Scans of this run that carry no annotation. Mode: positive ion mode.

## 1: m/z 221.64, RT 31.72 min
m/z,Relative intensity
221.64,1.000
202.17,0.576
196.75,0.325
202.08,0.169
73.59,0.144
202.25,0.141
196.83,0.101
196.70,0.093
196.67,0.085
83.01,0.062
87.44,0.055
73.59,0.053
196.79,0.049
87.46,0.031

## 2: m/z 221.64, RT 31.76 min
m/z,Relative intensity
221.64,1.000
202.16,0.568
196.74,0.323
73.59,0.166
196.66,0.116
196.82,0.108
87.44,0.065
83.01,0.063
183.93,0.034
87.42,0.034
101.58,0.031
167.46,0.031
89.31,0.026
154.99,0.025

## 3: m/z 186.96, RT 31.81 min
m/z,Relative intensity
73.59,1.000
55.41,0.965
128.95,0.923
145.93,0.692
87.44,0.431
105.93,0.306
83.01,0.291
87.42,0.290
87.47,0.248
184.15,0.204
73.58,0.189
74.57,0.170
131.39,0.168
183.94,0.160

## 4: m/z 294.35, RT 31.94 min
m/z,Relative intensity
221.64,1.000
202.16,0.570
294.33,0.464
196.75,0.340
202.08,0.157
202.24,0.152
73.58,0.133
196.67,0.102
196.83,0.094
196.70,0.083
294.36,0.082
196.80,0.076
87.44,0.069
83.01,0.061

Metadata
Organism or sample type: Actinomycetes
Dataset: T ISH SEVEN STRAIN MODELLING
MassIVE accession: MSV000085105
